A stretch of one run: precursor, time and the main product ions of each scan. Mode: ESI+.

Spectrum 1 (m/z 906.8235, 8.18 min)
904.136  0.06
873.819  0.06
838.836  0.09
781.854  0.07
771.868  0.06
770.854  0.22
704.862  0.06
703.876  0.10
702.870  0.15
692.830  0.06
635.893  0.06
634.870  0.22
627.394  0.06
613.274  0.06
566.892  0.13
500.914  0.07
498.905  0.09
486.327  0.05
478.894  0.06
451.010  0.06
430.908  0.10
364.926  0.06
362.923  0.19
359.936  0.08
359.155  0.07
311.288  0.07
294.939  0.14
267.977  0.06
249.036  0.09
242.921  0.06
227.955  0.06
226.950  1.00
161.896  0.06
159.972  0.09
158.965  0.19
98.050  0.05

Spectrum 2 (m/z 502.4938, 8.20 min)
502.492  1.00
500.514  0.09
500.364  0.05
484.505  0.05
458.282  0.07
438.272  0.08
419.992  0.05
404.387  0.05
388.853  0.10
377.243  0.06
364.936  0.05
362.935  0.04
324.365  0.05
320.866  0.15
298.919  0.06
280.253  0.04
252.881  0.05
250.884  0.05
227.952  0.12
226.952  0.16
222.062  0.04
184.890  0.05
182.892  0.03
161.018  0.06
159.969  0.05
158.966  0.05

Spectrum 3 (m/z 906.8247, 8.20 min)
906.838  0.10
857.485  0.11
843.705  0.08
841.544  0.09
839.899  0.08
838.845  0.09
827.710  0.08
770.856  0.15
702.859  0.19
692.874  0.08
646.380  0.07
636.867  0.07
635.943  0.07
635.881  0.07
634.867  0.26
628.471  0.07
577.332  0.09
575.268  0.08
566.881  0.28
498.898  0.23
460.817  0.07
441.315  0.07
430.913  0.29
383.406  0.09
362.927  0.30
298.916  0.08
294.939  0.11
284.262  0.08
270.183  0.08
243.212  0.09
242.933  0.07
228.972  0.09
227.953  0.14
226.951  1.00
218.909  0.07
158.962  0.10

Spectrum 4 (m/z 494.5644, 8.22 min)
494.564  1.00
492.537  0.02
492.529  0.01
476.517  0.01
466.225  0.01
460.787  0.01
460.300  0.01
379.923  0.01
370.259  0.01
362.924  0.04
362.803  0.01
360.955  0.01
314.865  0.01
312.810  0.01
292.958  0.01
282.888  0.02
282.319  0.01
270.982  0.01
270.314  0.03
261.036  0.01
258.275  0.01
247.142  0.01
244.091  0.01
242.290  0.01
226.951  0.10
226.084  0.01
158.960  0.03
144.077  0.01
90.981  0.01

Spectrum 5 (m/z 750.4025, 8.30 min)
748.849  0.08
747.853  0.16
747.310  0.08
746.860  0.22
746.380  0.09
712.432  0.14
712.376  0.25
711.378  0.44
710.380  0.52
709.460  0.07
709.379  1.00
693.174  0.10
656.311  0.08
618.177  0.08
614.895  0.08
580.292  0.08
566.880  0.07
563.406  0.07
522.204  0.08
494.572  0.12
493.745  0.07
488.862  0.07
437.914  0.10
424.118  0.08
409.205  0.07
407.291  0.07
403.176  0.10
380.292  0.08
356.195  0.09
340.924  0.08
299.901  0.07
296.121  0.08
287.155  0.09
230.931  0.11
226.951  0.18
158.964  0.13

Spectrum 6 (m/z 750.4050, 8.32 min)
748.743  0.10
747.839  0.09
746.757  0.08
739.752  0.09
736.400  0.08
713.377  0.12
712.371  0.15
711.818  0.08
711.375  0.48
710.381  0.36
709.380  1.00
693.357  0.09
685.442  0.08
656.348  0.08
566.918  0.08
546.542  0.08
539.414  0.07
520.765  0.07
494.578  0.07
486.849  0.08
465.174  0.10
447.269  0.08
431.909  0.08
430.913  0.08
363.221  0.09
362.929  0.14
360.268  0.07
326.151  0.10
313.174  0.08
289.172  0.10
252.892  0.09
242.924  0.08
226.955  0.26
223.132  0.08
200.955  0.08
148.956  0.08

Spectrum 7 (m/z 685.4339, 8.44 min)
685.437  1.00
683.876  0.01
683.466  0.01
682.630  0.01
682.465  0.01
661.223  0.01
651.921  0.01
650.918  0.03
634.888  0.01
617.383  0.01
608.386  0.02
599.821  0.01
570.853  0.01
566.913  0.01
547.288  0.01
520.625  0.01
520.103  0.01
502.895  0.01
494.567  0.01
430.920  0.02
409.859  0.01
397.221  0.01
387.947  0.01
383.249  0.01
379.917  0.01
362.927  0.01
343.123  0.01
341.878  0.01
317.929  0.01
311.300  0.01
299.933  0.01
252.870  0.01
226.950  0.04
218.919  0.01
216.918  0.02
162.946  0.02

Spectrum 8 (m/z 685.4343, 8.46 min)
685.439  1.00
683.488  0.01
683.439  0.01
682.631  0.01
680.253  0.01
667.477  0.01
664.459  0.01
652.392  0.01
620.404  0.01
619.784  0.01
619.413  0.01
618.431  0.01
570.008  0.01
566.894  0.01
541.697  0.01
497.318  0.01
481.298  0.01
475.969  0.01
465.222  0.01
465.003  0.01
430.951  0.01
430.916  0.02
430.452  0.01
402.171  0.01
397.345  0.01
385.282  0.01
362.924  0.01
336.929  0.01
294.942  0.01
264.150  0.01
263.129  0.01
226.952  0.02
223.064  0.01
200.943  0.01
193.157  0.01

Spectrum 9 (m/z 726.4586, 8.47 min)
687.442  0.14
686.441  0.40
685.437  1.00

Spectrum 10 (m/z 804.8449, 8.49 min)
796.806  0.07
770.853  0.11
738.323  0.06
734.554  0.10
704.873  0.07
702.863  0.12
635.890  0.08
635.097  0.06
598.845  0.06
577.874  0.07
532.480  0.07
508.233  0.06
500.919  0.07
499.895  0.06
498.904  0.20
474.319  0.06
447.897  0.06
430.914  0.32
411.177  0.07
362.929  0.09
334.168  0.07
331.180  0.06
301.206  0.06
294.931  0.12
270.076  0.06
228.961  0.06
227.954  0.13
226.950  0.49
181.084  0.06
148.124  0.07
147.123  0.08
147.088  0.08
146.119  1.00
145.825  0.10
136.109  0.06
100.110  0.07

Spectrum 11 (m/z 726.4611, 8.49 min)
687.440  0.12
686.438  0.47
685.437  1.00

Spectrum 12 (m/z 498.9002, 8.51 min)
497.384  0.10
497.339  0.05
497.307  0.05
497.083  0.06
496.833  0.12
496.580  0.11
496.321  0.08
495.810  0.06
495.565  0.08
466.317  0.04
435.892  0.05
432.928  0.05
432.833  0.04
431.290  0.06
430.919  0.08
388.860  0.05
362.925  0.26
294.942  0.09
263.112  0.05
252.874  0.05
240.974  0.06
230.930  0.06
229.089  0.05
228.956  0.04
227.959  0.06
226.952  1.00
219.098  0.07
184.887  0.06
162.941  0.06
159.970  0.06
158.965  0.21
144.002  0.05

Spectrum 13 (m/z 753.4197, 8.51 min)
753.419  0.09
750.080  0.09
737.168  0.07
734.382  0.08
717.496  0.07
713.389  0.11
712.378  0.13
711.380  0.30
710.387  0.20
709.377  0.42
705.440  0.07
702.878  0.15
687.444  0.19
686.437  0.42
685.434  1.00
663.887  0.07
634.883  0.14
618.971  0.08
532.462  0.07
411.323  0.12
388.853  0.09
362.923  0.12
352.910  0.08
352.850  0.08
345.283  0.10
320.878  0.07
269.099  0.09
259.134  0.08
248.148  0.07
232.143  0.07
226.952  0.26
219.104  0.08
204.058  0.09
200.949  0.07
158.968  0.13
126.129  0.08

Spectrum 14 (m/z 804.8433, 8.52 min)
803.033  0.06
776.019  0.05
770.834  0.09
714.753  0.06
671.653  0.05
667.523  0.08
655.478  0.05
634.883  0.11
624.783  0.07
606.287  0.06
566.883  0.09
565.011  0.05
548.942  0.05
500.978  0.05
498.944  0.05
498.904  0.20
456.876  0.06
430.915  0.33
430.749  0.05
362.923  0.15
326.892  0.06
308.955  0.07
293.225  0.06
287.153  0.06
240.246  0.07
228.955  0.05
227.955  0.07
226.951  0.32
200.954  0.05
180.073  0.06
158.964  0.09
147.955  0.06
147.121  0.08
147.087  0.07
146.118  1.00
139.089  0.06

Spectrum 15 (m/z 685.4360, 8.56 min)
685.437  1.00

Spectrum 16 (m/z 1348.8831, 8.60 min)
1348.898  0.18
1317.367  0.06
1309.771  0.06
1285.738  0.06
1112.922  0.05
938.601  0.05
831.738  0.05
776.643  0.05
735.552  0.06
727.483  0.06
726.473  0.05
726.462  0.06
688.583  0.05
688.451  0.06
687.443  0.23
686.550  0.05
686.531  0.05
686.439  0.58
685.528  0.05
685.436  1.00
685.338  0.05
683.641  0.05
639.117  0.05
624.847  0.05
608.400  0.05
566.891  0.05
503.167  0.06
498.896  0.08
456.850  0.05
432.903  0.05
430.914  0.10
420.889  0.06
372.178  0.06
227.956  0.07
226.948  0.20
158.961  0.06

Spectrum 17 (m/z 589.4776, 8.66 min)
589.484  1.00
587.543  0.09
586.651  0.08
586.381  0.07
585.880  0.08
585.254  0.08
574.595  0.07
557.337  0.07
556.355  0.09
554.873  0.09
554.395  0.09
541.870  0.09
533.259  0.08
524.836  0.09
473.905  0.08
456.839  0.11
451.161  0.08
431.903  0.08
388.847  0.07
386.855  0.07
381.324  0.08
340.897  0.08
320.866  0.10
317.905  0.07
291.865  0.08
285.164  0.07
273.111  0.08
258.197  0.07
254.291  0.09
252.878  0.20
235.125  0.10
234.119  0.07
223.053  0.09
198.228  0.07
184.886  0.08
154.965  0.07

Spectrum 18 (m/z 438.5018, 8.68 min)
438.504  1.00
436.487  0.03
436.375  0.03
434.527  0.05
434.340  0.04
421.332  0.04
395.022  0.04
371.165  0.06
369.166  0.04
349.385  0.04
304.812  0.04
288.233  0.04
286.310  0.03
270.312  0.03
214.258  0.04
167.005  0.04

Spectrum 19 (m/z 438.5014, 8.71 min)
438.499  1.00
436.215  0.05
430.927  0.05
422.209  0.05
371.159  0.07
362.919  0.08
304.970  0.06
301.207  0.05
267.744  0.05
255.244  0.06
242.290  0.05
215.255  0.05

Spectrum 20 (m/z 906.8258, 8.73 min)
839.702  0.07
838.834  0.09
771.032  0.10
770.854  0.34
703.847  0.07
651.303  0.08
637.601  0.07
634.874  0.27
608.873  0.06
566.884  0.17
561.117  0.07
557.413  0.08
498.904  0.10
483.258  0.07
448.818  0.08
439.507  0.07
431.015  0.09
430.914  0.26
400.288  0.10
388.853  0.07
374.300  0.07
367.225  0.06
363.928  0.07
362.930  0.42
326.024  0.06
308.954  0.08
294.941  0.11
283.280  0.06
270.975  0.06
244.266  0.07
242.920  0.07
230.964  0.06
227.948  0.11
226.951  1.00
158.965  0.16
125.134  0.07

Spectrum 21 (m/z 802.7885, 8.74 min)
800.888  0.09
800.697  0.09
799.717  0.10
770.858  0.18
760.798  0.09
738.987  0.09
735.507  0.16
692.451  0.10
646.872  0.10
566.889  0.12
549.299  0.11
536.376  0.09
528.834  0.09
513.387  0.09
501.328  0.11
498.908  0.35
498.395  0.09
463.200  0.10
433.225  0.11
430.914  0.28
420.883  0.09
363.926  0.09
362.923  0.15
322.962  0.09
294.939  0.10
283.310  0.10
280.153  0.11
269.951  0.10
226.950  1.00
189.169  0.15
173.015  0.11
158.963  0.29
152.860  0.10
146.118  0.12
136.112  0.15
90.973  0.09

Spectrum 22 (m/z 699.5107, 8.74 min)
664.426  0.15
660.284  0.10
634.970  0.09
634.867  0.11
631.410  0.07
630.425  0.07
566.886  0.46
524.814  0.08
498.898  0.18
489.390  0.08
488.860  0.07
431.911  0.09
430.912  0.91
424.909  0.08
421.319  0.08
414.246  0.08
402.265  0.08
399.264  0.08
398.231  0.08
397.351  0.10
362.927  0.51
352.845  0.08
345.162  0.08
285.140  0.14
273.145  0.08
271.162  0.08
247.130  0.08
245.112  0.08
234.112  0.11
227.959  0.14
226.949  1.00
205.079  0.08
193.990  0.08
159.966  0.08
158.964  0.48
90.981  0.08

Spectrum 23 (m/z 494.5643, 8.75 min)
494.567  1.00
492.669  0.01
492.546  0.02
492.382  0.01
477.042  0.01
458.341  0.01
456.319  0.01
453.361  0.01
451.341  0.01
449.204  0.01
430.927  0.01
428.863  0.01
425.877  0.01
398.095  0.01
396.413  0.01
363.924  0.01
362.926  0.02
360.337  0.01
312.323  0.01
310.306  0.01
294.942  0.01
289.909  0.01
283.318  0.01
271.272  0.01
270.318  0.02
270.289  0.01
269.305  0.01
260.899  0.01
242.282  0.01
242.248  0.01
239.140  0.01
226.952  0.20
158.965  0.01
139.152  0.01

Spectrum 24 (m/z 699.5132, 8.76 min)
697.981  0.08
697.610  0.09
664.980  0.09
664.934  0.08
656.370  0.08
654.485  0.08
635.897  0.13
634.873  0.10
634.011  0.09
593.855  0.10
568.114  0.08
566.892  0.24
559.960  0.08
508.391  0.09
502.387  0.09
499.897  0.08
498.902  0.32
488.868  0.11
439.154  0.11
430.916  0.67
399.243  0.09
397.289  0.09
397.253  0.08
362.929  0.26
340.133  0.09
311.300  0.08
294.936  0.17
289.922  0.08
273.186  0.14
245.104  0.08
240.101  0.09
234.116  0.08
226.952  1.00
205.081  0.14
158.964  0.37
104.969  0.11

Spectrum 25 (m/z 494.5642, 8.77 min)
494.565  1.00
492.546  0.01
449.541  0.01
449.465  0.01
430.910  0.02
429.163  0.01
428.244  0.01
426.898  0.01
383.303  0.01
362.926  0.02
357.132  0.01
342.356  0.01
340.319  0.01
302.039  0.01
294.942  0.01
292.973  0.01
271.329  0.01
270.315  0.01
259.025  0.01
255.297  0.01
242.968  0.01
242.286  0.01
242.248  0.02
232.131  0.01
226.953  0.12
212.192  0.01
197.899  0.01
158.966  0.02
148.946  0.01
90.975  0.01

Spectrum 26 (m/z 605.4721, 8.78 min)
605.475  1.00
603.477  0.05
603.404  0.08
602.520  0.04
587.420  0.04
572.814  0.03
556.296  0.04
530.521  0.04
521.583  0.04
512.919  0.04
472.910  0.04
442.299  0.04
430.923  0.04
334.827  0.03
333.241  0.04
298.917  0.05
282.315  0.08
282.273  0.04
268.968  0.04
242.923  0.04
230.926  0.04
226.953  0.09
215.086  0.04
200.949  0.04
158.968  0.15

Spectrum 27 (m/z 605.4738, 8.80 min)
605.473  1.00
603.522  0.01
603.415  0.02
602.528  0.01
602.389  0.01
536.513  0.01
504.889  0.01
503.241  0.01
472.916  0.01
336.926  0.01
293.030  0.01
282.312  0.01
226.950  0.02
215.091  0.01

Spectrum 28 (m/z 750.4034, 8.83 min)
748.867  0.09
748.598  0.10
747.859  0.15
746.846  0.28
737.590  0.10
713.435  0.10
712.386  0.30
711.381  0.34
710.471  0.09
710.388  0.36
709.491  0.09
709.377  1.00
695.362  0.17
691.947  0.13
685.447  0.24
656.329  0.10
612.290  0.09
474.897  0.11
452.336  0.10
450.154  0.11
430.911  0.11
404.914  0.12
383.175  0.09
362.926  0.17
361.271  0.09
338.347  0.10
322.113  0.12
293.249  0.13
235.146  0.10
227.972  0.13
226.953  0.27
204.061  0.11
158.965  0.10
147.120  0.12
146.117  0.25
137.059  0.12

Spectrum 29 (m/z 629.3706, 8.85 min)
629.372  1.00
627.248  0.05
626.585  0.05
625.624  0.04
600.376  0.05
598.943  0.04
598.896  0.05
598.401  0.07
593.887  0.04
585.474  0.04
576.135  0.04
566.879  0.06
562.365  0.04
561.412  0.04
559.512  0.06
542.897  0.04
535.839  0.04
491.870  0.04
488.899  0.04
444.912  0.04
444.350  0.04
423.894  0.05
417.298  0.06
389.241  0.04
362.923  0.09
362.278  0.04
355.187  0.05
303.154  0.04
288.163  0.05
284.925  0.04
226.952  0.15
200.952  0.04
194.096  0.04
161.114  0.04
158.967  0.05
152.082  0.05

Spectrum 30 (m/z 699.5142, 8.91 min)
697.559  0.07
696.561  0.08
695.453  0.08
664.437  0.17
630.388  0.09
583.386  0.08
567.891  0.10
566.896  0.42
499.918  0.07
498.904  0.08
463.369  0.08
432.912  0.08
431.913  0.09
430.914  0.86
430.856  0.08
420.823  0.08
413.263  0.10
399.267  0.08
385.199  0.11
364.923  0.08
362.928  0.37
345.164  0.13
312.298  0.08
294.935  0.09
227.961  0.07
227.020  0.07
226.951  1.00
220.955  0.09
204.064  0.08
200.887  0.08
194.088  0.10
193.096  0.08
191.105  0.07
159.965  0.08
158.964  0.41
150.977  0.08

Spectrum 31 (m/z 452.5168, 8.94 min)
452.514  1.00
450.759  0.05
450.324  0.04
450.240  0.05
449.446  0.04
438.668  0.04
430.922  0.04
407.330  0.04
384.092  0.04
382.927  0.04
380.245  0.06
371.179  0.04
320.866  0.04
315.961  0.04
315.095  0.06
261.065  0.04
259.024  0.05
226.950  0.11
188.985  0.05
175.073  0.04
158.963  0.04

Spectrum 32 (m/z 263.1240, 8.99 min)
263.127  1.00
261.133  0.47
261.017  0.06
259.140  0.06
252.863  0.12
246.183  0.07
242.868  0.07
238.118  0.08
219.853  0.06
219.174  0.09
192.841  0.06
190.980  0.07
180.981  0.04
180.952  0.06
159.079  0.08
137.054  0.06

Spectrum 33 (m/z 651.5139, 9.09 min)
651.516  1.00
649.543  0.06
648.548  0.07
621.377  0.07
611.903  0.08
609.432  0.07
609.400  0.07
608.414  0.10
586.358  0.07
583.378  0.07
582.845  0.07
568.448  0.06
526.415  0.05
524.380  0.06
516.797  0.06
515.892  0.05
447.903  0.07
430.970  0.06
430.914  0.10
424.294  0.07
362.922  0.08
355.195  0.06
355.148  0.06
339.324  0.08
335.197  0.06
329.241  0.05
314.975  0.07
311.289  0.06
311.119  0.06
286.161  0.08
282.313  0.06
242.927  0.13
228.963  0.05
226.947  0.15
215.083  0.07
174.942  0.05

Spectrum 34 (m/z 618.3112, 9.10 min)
615.399  0.08
582.922  0.08
580.286  0.21
579.288  0.30
578.293  0.27
577.286  0.84
562.197  0.08
524.222  0.19
523.221  0.29
522.225  0.43
521.331  0.09
521.225  0.91
507.433  0.08
486.927  0.08
466.539  0.08
366.905  0.09
352.841  0.09
337.080  0.11
336.069  0.15
335.068  0.54
334.334  0.08
334.074  0.08
333.068  1.00
318.054  0.10
317.053  0.27
316.061  0.18
315.057  0.55
289.113  0.09
288.108  0.09
279.967  0.09
254.286  0.08
227.946  0.08
191.149  0.10
162.933  0.08
158.966  0.08
144.980  0.10

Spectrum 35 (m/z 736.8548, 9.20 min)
735.008  0.09
734.582  0.09
733.536  0.10
712.843  0.12
683.802  0.13
665.949  0.09
655.359  0.08
634.883  0.13
605.286  0.08
600.853  0.09
600.443  0.09
573.152  0.18
502.885  0.09
499.966  0.10
484.477  0.09
461.156  0.09
431.992  0.09
430.913  0.32
404.281  0.12
398.241  0.09
397.213  0.10
392.897  0.10
364.189  0.09
362.932  0.20
294.937  0.20
289.193  0.09
258.929  0.08
229.123  0.09
227.963  0.09
226.951  1.00
218.921  0.12
217.816  0.10
205.086  0.10
165.084  0.11
158.962  0.13
125.108  0.09

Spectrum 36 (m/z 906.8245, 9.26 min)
904.800  0.19
903.564  0.13
864.456  0.10
861.164  0.10
843.795  0.10
840.844  0.12
840.507  0.21
839.834  0.10
839.493  0.27
838.843  0.18
836.912  0.11
828.796  0.11
804.841  0.11
772.845  0.12
770.854  0.28
704.869  0.17
702.858  0.24
634.880  0.17
579.148  0.11
573.167  0.13
567.254  0.11
566.888  0.23
498.898  0.38
493.543  0.10
431.915  0.18
430.912  1.00
425.120  0.11
367.070  0.10
362.924  0.81
362.683  0.10
335.177  0.10
294.939  0.19
284.901  0.10
276.062  0.10
227.953  0.10
226.951  0.83

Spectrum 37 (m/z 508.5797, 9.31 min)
508.581  1.00
506.564  0.08
506.527  0.07
505.498  0.08
493.572  0.09
486.843  0.07
475.818  0.09
474.321  0.09
462.211  0.09
447.907  0.08
443.035  0.07
441.299  0.23
431.238  0.09
372.157  0.10
302.983  0.11
299.890  0.08
299.328  0.09
285.323  0.07
268.298  0.08
258.271  0.08
256.261  0.13
235.123  0.07
228.238  0.09
226.956  0.16
155.065  0.08

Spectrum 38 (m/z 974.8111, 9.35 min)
974.808  0.08
970.971  0.07
906.821  0.12
841.488  0.10
840.478  0.13
839.490  0.21
838.837  0.15
807.323  0.06
771.865  0.08
770.845  0.23
703.860  0.09
702.861  0.22
634.880  0.16
592.810  0.06
585.265  0.07
566.887  0.10
537.608  0.07
524.596  0.07
522.602  0.07
517.391  0.08
499.943  0.07
499.894  0.08
498.903  0.09
466.533  0.09
465.530  0.09
449.372  0.07
430.913  0.26
369.215  0.07
362.928  0.32
294.945  0.09
264.071  0.07
242.921  0.09
227.955  0.07
226.952  1.00
174.934  0.07
158.966  0.08

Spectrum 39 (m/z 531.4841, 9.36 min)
531.485  1.00
529.814  0.08
529.553  0.11
529.521  0.08
529.455  0.10
529.360  0.15
528.544  0.08
513.523  0.09
511.023  0.10
504.609  0.10
498.907  0.08
498.294  0.09
447.218  0.10
434.888  0.09
430.901  0.08
398.272  0.10
395.220  0.09
378.923  0.09
327.042  0.11
321.302  0.08
306.726  0.08
232.137  0.08
227.953  0.08
226.949  0.29
210.115  0.11
208.914  0.08
179.227  0.10
159.967  0.09
158.961  0.09

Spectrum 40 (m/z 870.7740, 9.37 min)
868.588  0.15
868.542  0.12
867.597  0.13
838.834  0.14
770.843  0.11
760.780  0.12
702.866  0.16
695.777  0.11
622.575  0.09
600.891  0.09
585.882  0.09
585.179  0.10
570.420  0.11
569.379  0.21
567.895  0.17
566.472  0.11
540.885  0.11
534.893  0.09
498.901  0.21
490.333  0.10
452.508  0.10
449.237  0.10
442.789  0.09
430.915  0.52
390.883  0.10
362.929  0.34
352.827  0.12
335.967  0.11
333.190  0.11
321.883  0.11
320.881  0.09
294.938  0.09
258.106  0.10
226.952  1.00
159.972  0.11
158.965  0.19

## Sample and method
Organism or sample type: Cyanobacteria
Acquired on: maXis
Preparation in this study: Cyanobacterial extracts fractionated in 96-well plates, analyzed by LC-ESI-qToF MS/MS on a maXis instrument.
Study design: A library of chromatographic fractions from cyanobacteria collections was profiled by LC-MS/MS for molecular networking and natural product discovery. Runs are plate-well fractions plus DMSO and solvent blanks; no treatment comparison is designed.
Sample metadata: method: LC-ESI-qToF MS/MS, maXis
Title: Cyanobacteria
Repository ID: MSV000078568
